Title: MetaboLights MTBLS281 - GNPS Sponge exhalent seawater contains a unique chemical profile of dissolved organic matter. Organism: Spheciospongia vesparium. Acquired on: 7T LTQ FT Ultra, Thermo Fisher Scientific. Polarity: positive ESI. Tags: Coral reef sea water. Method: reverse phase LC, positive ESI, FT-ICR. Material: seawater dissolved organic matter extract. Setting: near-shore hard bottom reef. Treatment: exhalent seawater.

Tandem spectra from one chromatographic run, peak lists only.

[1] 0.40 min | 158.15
data = [
    (58.932, 22),
    (83.952, 53),
    (87.938, 66),
    (96.956, 82),
    (97.898, 186),
    (98.953, 83),
    (99.960, 41),
    (101.975, 896),
    (106.867, 216),
    (111.970, 80),
    (113.088, 54),
    (113.937, 53),
    (114.929, 47),
    (115.954, 286),
    (116.870, 999),
    (122.059, 37),
    (125.945, 75),
    (129.932, 102),
    (131.051, 21),
    (139.973, 658),
    (140.952, 68)
]

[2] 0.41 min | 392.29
data = [
    (148.898, 999),
    (149.898, 341),
    (166.918, 302),
    (168.082, 236),
    (192.064, 38),
    (202.953, 22),
    (247.275, 34),
    (261.789, 21),
    (279.194, 73),
    (279.885, 235),
    (305.090, 50),
    (310.239, 60),
    (318.318, 100),
    (325.868, 28),
    (329.688, 73),
    (333.387, 135),
    (338.995, 26),
    (346.283, 30),
    (347.247, 26),
    (348.278, 31),
    (350.280, 113),
    (351.059, 117),
    (354.067, 81),
    (356.005, 167),
    (360.041, 28),
    (374.099, 214),
    (375.126, 29),
    (378.287, 28)
]

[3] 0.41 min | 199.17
data = [
    (80.961, 43),
    (83.066, 63),
    (95.072, 22),
    (96.896, 38),
    (98.037, 26),
    (107.023, 42),
    (110.978, 58),
    (114.088, 23),
    (121.112, 50),
    (122.050, 32),
    (123.093, 22),
    (127.119, 27),
    (129.057, 22),
    (135.020, 35),
    (139.026, 76),
    (139.968, 44),
    (140.946, 34),
    (153.123, 92),
    (153.853, 22),
    (155.106, 59),
    (156.098, 43),
    (157.009, 120),
    (157.904, 293),
    (163.175, 221),
    (167.027, 43),
    (171.082, 116),
    (180.952, 999),
    (182.132, 74)
]

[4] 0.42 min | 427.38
data = [
    (129.021, 210),
    (192.835, 33),
    (199.048, 27),
    (230.975, 60),
    (247.276, 37),
    (252.066, 124),
    (262.152, 68),
    (268.952, 999),
    (272.285, 37),
    (280.068, 96),
    (285.073, 98),
    (286.959, 128),
    (299.011, 121),
    (302.205, 57),
    (309.022, 156),
    (373.258, 43),
    (381.020, 96),
    (381.933, 205),
    (384.169, 42),
    (385.820, 334),
    (386.664, 49),
    (399.658, 70),
    (408.240, 74),
    (409.137, 534),
    (410.166, 74)
]

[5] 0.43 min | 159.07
data = [
    (71.977, 36),
    (80.945, 72),
    (82.900, 72),
    (84.958, 51),
    (94.951, 44),
    (98.946, 134),
    (101.939, 246),
    (103.136, 75),
    (108.887, 22),
    (111.094, 20),
    (112.959, 340),
    (114.024, 72),
    (114.909, 197),
    (116.111, 56),
    (117.096, 96),
    (117.954, 83),
    (122.936, 40),
    (126.888, 323),
    (129.055, 32),
    (130.926, 165),
    (132.018, 28),
    (140.900, 999),
    (141.985, 42),
    (146.866, 20),
    (150.064, 28)
]

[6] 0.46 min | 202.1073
data = [
    (110.946, 33),
    (112.030, 32),
    (113.938, 141),
    (124.985, 72),
    (125.879, 352),
    (128.120, 106),
    (130.001, 158),
    (137.931, 37),
    (139.864, 59),
    (141.934, 306),
    (143.089, 56),
    (146.145, 38),
    (147.144, 34),
    (155.057, 30),
    (155.960, 152),
    (156.958, 95),
    (157.940, 41),
    (158.909, 81),
    (160.006, 255),
    (160.904, 381),
    (166.152, 57),
    (169.986, 261),
    (174.032, 238),
    (175.161, 33),
    (183.938, 999),
    (185.114, 248),
    (187.156, 64),
    (202.110, 330)
]

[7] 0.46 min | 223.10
data = [
    (87.997, 48),
    (115.911, 91),
    (138.988, 81),
    (147.917, 184),
    (149.157, 75),
    (152.037, 45),
    (153.158, 53),
    (159.138, 38),
    (163.059, 431),
    (163.974, 84),
    (165.109, 66),
    (166.119, 37),
    (167.134, 38),
    (176.958, 494),
    (178.082, 63),
    (179.141, 84),
    (181.035, 168),
    (181.984, 83),
    (187.077, 51),
    (191.036, 81),
    (192.065, 33),
    (193.079, 40),
    (195.051, 275),
    (204.119, 148),
    (205.036, 999),
    (206.115, 109),
    (207.044, 100),
    (208.050, 43)
]

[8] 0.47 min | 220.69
data = [
    (111.018, 51),
    (135.031, 92),
    (138.108, 101),
    (138.925, 68),
    (147.019, 75),
    (152.004, 76),
    (160.082, 64),
    (161.026, 126),
    (162.028, 78),
    (164.097, 94),
    (165.049, 95),
    (174.011, 123),
    (175.080, 269),
    (175.967, 159),
    (177.145, 215),
    (178.025, 361),
    (179.071, 395),
    (179.969, 52),
    (184.233, 55),
    (184.938, 71),
    (188.111, 59),
    (191.119, 70),
    (192.014, 459),
    (193.101, 251),
    (202.015, 557),
    (203.001, 999),
    (204.095, 125),
    (206.053, 47)
]

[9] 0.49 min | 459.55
data = [
    (155.917, 58),
    (252.943, 118),
    (254.868, 129),
    (258.000, 43),
    (303.288, 244),
    (319.157, 357),
    (360.813, 293),
    (385.998, 147),
    (390.950, 135),
    (401.328, 420),
    (413.183, 999),
    (414.250, 328),
    (418.019, 595),
    (431.334, 435),
    (440.742, 335),
    (441.333, 69)
]

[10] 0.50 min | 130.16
data = [
    (56.906, 193),
    (57.950, 22),
    (59.001, 21),
    (72.025, 90),
    (73.944, 999),
    (83.029, 22),
    (83.931, 237),
    (86.005, 28),
    (87.015, 70),
    (87.872, 541),
    (88.942, 41),
    (97.979, 42),
    (101.925, 256),
    (108.962, 24),
    (111.958, 362),
    (112.957, 469),
    (118.065, 59)
]

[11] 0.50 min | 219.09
data = [
    (109.042, 55),
    (127.084, 94),
    (130.983, 66),
    (134.964, 143),
    (146.973, 67),
    (148.927, 61),
    (152.811, 47),
    (157.139, 52),
    (159.071, 161),
    (161.124, 55),
    (163.144, 102),
    (169.050, 89),
    (173.069, 372),
    (174.048, 113),
    (175.085, 152),
    (175.992, 152),
    (177.040, 535),
    (177.888, 162),
    (183.116, 85),
    (185.854, 45),
    (186.938, 152),
    (190.092, 51),
    (191.053, 392),
    (198.197, 46),
    (200.138, 54),
    (200.941, 999),
    (202.146, 177),
    (203.170, 145)
]

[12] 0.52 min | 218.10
data = [
    (125.957, 186),
    (127.985, 23),
    (137.941, 97),
    (140.050, 23),
    (143.817, 51),
    (149.010, 26),
    (156.114, 20),
    (158.081, 23),
    (158.983, 73),
    (167.929, 999),
    (172.087, 66),
    (173.090, 23),
    (174.184, 92),
    (175.059, 24),
    (176.006, 178),
    (176.894, 301),
    (181.871, 32),
    (185.974, 550),
    (189.997, 195),
    (190.911, 24),
    (199.216, 26),
    (199.992, 559),
    (200.942, 90),
    (202.991, 21)
]

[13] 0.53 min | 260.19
data = [
    (138.093, 25),
    (154.010, 26),
    (156.046, 999),
    (168.017, 67),
    (176.218, 28),
    (185.974, 36),
    (188.158, 43),
    (191.035, 30),
    (192.179, 24),
    (197.181, 25),
    (200.042, 141),
    (201.044, 24),
    (202.102, 45),
    (214.032, 93),
    (215.069, 126),
    (216.008, 56),
    (216.997, 52),
    (217.994, 734),
    (218.866, 213),
    (219.917, 29),
    (224.204, 30),
    (227.940, 43),
    (232.135, 171),
    (233.100, 26),
    (241.995, 370),
    (242.887, 105)
]

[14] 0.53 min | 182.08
data = [
    (69.062, 22),
    (83.910, 35),
    (98.025, 27),
    (107.874, 53),
    (109.064, 21),
    (110.013, 68),
    (112.145, 71),
    (113.878, 43),
    (122.087, 111),
    (122.996, 63),
    (123.994, 69),
    (126.135, 48),
    (135.890, 450),
    (137.090, 48),
    (138.016, 183),
    (139.001, 49),
    (140.017, 999),
    (149.879, 488),
    (154.037, 386),
    (154.992, 38),
    (164.001, 976),
    (165.030, 257),
    (167.099, 31)
]

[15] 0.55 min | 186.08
data = [
    (97.926, 28),
    (114.036, 33),
    (125.936, 359),
    (127.053, 78),
    (129.953, 25),
    (138.037, 80),
    (139.997, 49),
    (141.894, 100),
    (143.915, 315),
    (144.925, 24),
    (150.069, 34),
    (153.994, 41),
    (155.999, 26),
    (157.989, 35),
    (168.013, 999),
    (169.012, 61)
]

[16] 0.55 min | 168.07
data = [
    (97.870, 48),
    (112.040, 32),
    (122.003, 27),
    (123.026, 24),
    (123.979, 77),
    (125.962, 999),
    (137.939, 55),
    (139.945, 102),
    (149.905, 387),
    (151.015, 40)
]

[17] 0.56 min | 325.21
data = [
    (161.032, 20),
    (213.140, 47),
    (251.125, 33),
    (265.048, 47),
    (267.172, 23),
    (268.044, 311),
    (269.109, 999),
    (283.985, 31),
    (289.193, 90),
    (293.056, 67),
    (307.041, 329),
    (307.892, 24)
]

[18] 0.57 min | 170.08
data = [
    (82.018, 23),
    (97.973, 20),
    (109.867, 274),
    (110.905, 130),
    (114.020, 48),
    (123.899, 73),
    (125.038, 38),
    (126.070, 42),
    (127.990, 910),
    (138.064, 26),
    (141.926, 132),
    (148.171, 20),
    (151.981, 999),
    (152.908, 74)
]

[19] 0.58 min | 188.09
data = [
    (59.947, 59),
    (82.968, 29),
    (109.947, 63),
    (112.128, 49),
    (113.978, 30),
    (125.945, 395),
    (128.117, 175),
    (128.961, 42),
    (129.978, 21),
    (141.966, 423),
    (142.963, 44),
    (143.927, 83),
    (145.083, 29),
    (145.935, 303),
    (146.965, 105),
    (152.110, 78),
    (155.950, 89),
    (160.072, 163),
    (160.996, 32),
    (170.017, 999),
    (171.007, 296)
]

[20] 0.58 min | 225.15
data = [
    (84.970, 34),
    (125.088, 48),
    (127.021, 29),
    (128.080, 148),
    (129.996, 129),
    (136.976, 48),
    (147.188, 31),
    (149.003, 33),
    (150.967, 67),
    (152.927, 52),
    (154.991, 51),
    (161.063, 50),
    (165.051, 166),
    (165.992, 71),
    (169.096, 69),
    (179.057, 148),
    (180.022, 109),
    (180.986, 108),
    (183.007, 182),
    (184.012, 137),
    (189.071, 118),
    (193.143, 90),
    (194.099, 29),
    (197.042, 257),
    (198.097, 45),
    (207.014, 999),
    (207.974, 65),
    (225.147, 160)
]

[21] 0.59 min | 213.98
data = [
    (88.033, 68),
    (95.067, 75),
    (96.998, 90),
    (111.027, 55),
    (114.050, 62),
    (126.919, 55),
    (128.081, 410),
    (140.872, 116),
    (143.191, 56),
    (152.072, 59),
    (154.120, 117),
    (154.913, 96),
    (157.906, 319),
    (167.151, 73),
    (168.058, 244),
    (169.926, 54),
    (171.112, 117),
    (171.961, 123),
    (172.801, 693),
    (177.206, 108),
    (178.065, 185),
    (182.064, 117),
    (185.064, 146),
    (186.067, 183),
    (195.030, 309),
    (196.067, 999),
    (197.037, 114),
    (199.106, 82)
]

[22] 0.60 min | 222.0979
data = [
    (69.883, 27),
    (87.898, 187),
    (96.977, 20),
    (98.034, 80),
    (109.035, 23),
    (116.054, 244),
    (129.954, 275),
    (144.143, 88),
    (146.972, 49),
    (148.024, 649),
    (151.952, 29),
    (162.042, 51),
    (162.895, 30),
    (165.961, 35),
    (175.127, 28),
    (176.112, 45),
    (177.059, 23),
    (178.160, 88),
    (178.964, 48),
    (180.004, 141),
    (180.909, 57),
    (192.078, 27),
    (194.062, 122),
    (194.969, 21),
    (203.113, 33),
    (204.039, 999),
    (205.087, 67),
    (207.026, 66)
]

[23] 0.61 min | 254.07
data = [
    (87.919, 576),
    (101.995, 557),
    (114.022, 103),
    (115.990, 102),
    (129.973, 320),
    (144.188, 81),
    (148.016, 708),
    (162.028, 371),
    (165.842, 93),
    (169.990, 256),
    (176.048, 82),
    (178.925, 88),
    (179.946, 464),
    (194.126, 127),
    (197.156, 79),
    (198.176, 125),
    (207.211, 78),
    (208.134, 171),
    (209.138, 91),
    (210.057, 156),
    (212.068, 131),
    (212.985, 223),
    (219.991, 98),
    (221.888, 114),
    (226.007, 235),
    (235.095, 219),
    (236.039, 999),
    (236.923, 271)
]

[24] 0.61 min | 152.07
data = [
    (82.879, 314),
    (95.972, 51),
    (106.986, 21),
    (107.943, 37),
    (109.082, 26),
    (109.915, 999),
    (110.898, 254),
    (112.089, 37),
    (123.984, 291),
    (124.987, 115),
    (133.904, 389),
    (134.948, 122)
]

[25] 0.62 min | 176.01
data = [
    (71.066, 35),
    (88.923, 90),
    (94.069, 59),
    (100.980, 41),
    (108.972, 50),
    (114.953, 46),
    (115.967, 59),
    (116.928, 42),
    (118.076, 181),
    (119.136, 51),
    (120.081, 86),
    (126.014, 41),
    (129.930, 191),
    (130.960, 151),
    (131.923, 81),
    (133.099, 78),
    (134.069, 279),
    (134.887, 338),
    (136.016, 36),
    (140.071, 66),
    (143.951, 82),
    (147.184, 58),
    (147.953, 475),
    (156.034, 40),
    (157.093, 150),
    (157.973, 999),
    (159.016, 292),
    (161.110, 55)
]

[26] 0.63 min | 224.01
data = [
    (115.982, 139),
    (128.057, 606),
    (130.058, 420),
    (131.947, 65),
    (147.882, 125),
    (149.023, 228),
    (149.942, 157),
    (151.050, 110),
    (152.972, 89),
    (163.146, 493),
    (164.038, 161),
    (165.050, 358),
    (167.121, 68),
    (168.092, 72),
    (177.053, 193),
    (177.957, 159),
    (179.126, 109),
    (180.158, 118),
    (181.059, 181),
    (181.941, 228),
    (182.848, 778),
    (191.981, 93),
    (195.036, 130),
    (196.062, 231),
    (205.037, 710),
    (206.063, 999),
    (206.969, 193),
    (208.259, 141)
]

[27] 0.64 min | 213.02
data = [
    (95.023, 50),
    (98.975, 25),
    (101.026, 25),
    (107.042, 26),
    (110.865, 37),
    (121.093, 39),
    (125.035, 43),
    (135.121, 55),
    (142.903, 26),
    (151.047, 27),
    (152.116, 22),
    (153.002, 52),
    (154.041, 38),
    (157.161, 32),
    (167.004, 148),
    (167.887, 26),
    (169.144, 49),
    (170.015, 50),
    (170.983, 95),
    (171.982, 37),
    (176.114, 26),
    (176.939, 93),
    (180.995, 28),
    (184.064, 24),
    (185.010, 204),
    (194.149, 121),
    (195.039, 999),
    (195.986, 37)
]

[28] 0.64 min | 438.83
data = [
    (179.027, 146),
    (195.125, 128),
    (199.074, 227),
    (207.014, 331),
    (228.089, 188),
    (262.122, 112),
    (295.149, 238),
    (311.368, 176),
    (319.167, 37),
    (321.958, 77),
    (327.034, 225),
    (348.204, 150),
    (348.720, 90),
    (364.922, 456),
    (377.171, 165),
    (383.037, 172),
    (385.114, 218),
    (392.278, 698),
    (393.119, 123),
    (397.796, 120),
    (398.361, 174),
    (403.029, 144),
    (421.066, 999)
]

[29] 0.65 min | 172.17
data = [
    (71.914, 56),
    (83.104, 24),
    (83.892, 30),
    (85.964, 31),
    (87.998, 35),
    (89.951, 199),
    (94.955, 58),
    (97.904, 64),
    (101.935, 36),
    (111.110, 32),
    (112.003, 179),
    (113.869, 37),
    (115.989, 298),
    (125.970, 386),
    (126.946, 98),
    (127.977, 97),
    (129.048, 73),
    (129.972, 999),
    (130.834, 288),
    (136.044, 76),
    (140.111, 82),
    (143.098, 20),
    (144.004, 285),
    (145.029, 86),
    (154.018, 874),
    (154.941, 344)
]

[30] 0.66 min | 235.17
data = [
    (109.038, 34),
    (110.934, 36),
    (123.032, 53),
    (124.965, 40),
    (136.972, 44),
    (139.074, 39),
    (145.023, 48),
    (149.120, 35),
    (153.181, 31),
    (161.012, 29),
    (163.210, 32),
    (174.163, 45),
    (175.122, 190),
    (176.008, 56),
    (177.075, 61),
    (179.032, 461),
    (189.063, 155),
    (189.984, 73),
    (191.018, 100),
    (192.168, 54),
    (192.959, 230),
    (193.805, 51),
    (199.121, 53),
    (203.197, 63),
    (205.045, 70),
    (207.083, 243),
    (217.083, 999),
    (217.908, 139)
]
